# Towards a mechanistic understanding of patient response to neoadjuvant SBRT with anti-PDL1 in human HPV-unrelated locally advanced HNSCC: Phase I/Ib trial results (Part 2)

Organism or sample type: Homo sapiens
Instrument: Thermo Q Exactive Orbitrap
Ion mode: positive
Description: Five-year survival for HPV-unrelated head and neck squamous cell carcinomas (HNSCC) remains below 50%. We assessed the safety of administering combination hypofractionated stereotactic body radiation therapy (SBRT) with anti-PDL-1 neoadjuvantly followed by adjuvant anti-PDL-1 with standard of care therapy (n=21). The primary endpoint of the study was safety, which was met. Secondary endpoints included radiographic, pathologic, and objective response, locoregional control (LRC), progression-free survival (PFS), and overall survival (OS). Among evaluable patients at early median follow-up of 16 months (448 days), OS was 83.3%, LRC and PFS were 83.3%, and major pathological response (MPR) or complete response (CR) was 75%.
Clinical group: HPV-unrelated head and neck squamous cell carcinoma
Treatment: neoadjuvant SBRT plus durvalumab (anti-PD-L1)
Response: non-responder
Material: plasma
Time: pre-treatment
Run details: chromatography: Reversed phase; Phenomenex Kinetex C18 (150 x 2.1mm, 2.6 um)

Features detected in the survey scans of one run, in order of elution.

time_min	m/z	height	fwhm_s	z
1.75	130.159	1.6e5	1	-
1.75	108.023	6.9e4	4	-
1.75	98.096	5.5e4	2	-
1.76	942.952	2.4e5	1	-
1.76	829.696	2.2e5	1	-
1.76	829.822	2.0e5	2	-
1.76	112.519	1.2e5	8	-
1.77	737.620	3.1e5	1	-
1.77	241.203	3.1e5	1	-
1.77	663.958	2.5e5	2	-
1.77	737.509	2.0e5	2	3
1.77	130.050	1.9e5	2	-
1.77	737.953	1.6e5	2	-
1.77	181.061	1.3e5	2	-
1.77	737.396	1.2e5	2	-
1.77	943.353	1.2e5	1	-
1.77	287.100	3.3e5	2	-
1.77	585.270	2.2e5	1	-
1.77	197.128	1.6e5	3	-
1.77	781.050	1.3e5	3	-
1.78	851.839	3.1e5	3	-
1.78	851.929	2.1e5	2	-
1.78	878.490	1.6e5	3	-
1.78	171.138	2.5e5	2	-
1.78	803.252	2.4e5	2	-
1.78	759.939	2.4e5	2	-
1.78	85.078	1.9e5	5	-
1.78	781.022	1.8e5	3	-
1.78	881.750	1.8e5	1	-
1.79	966.499	3.2e5	1	-
1.79	851.962	3.1e5	2	-
1.79	185.165	1.8e5	2	-
1.79	780.965	1.6e5	2	-
1.79	105.033	3.3e5	2	-
1.79	118.065	2.6e5	2	-
1.79	966.609	2.0e5	2	-
1.79	966.555	2.0e5	1	-
1.79	826.732	1.2e5	3	-
1.79	235.092	9.6e4	5	-
1.80	219.101	2.0e5	2	-
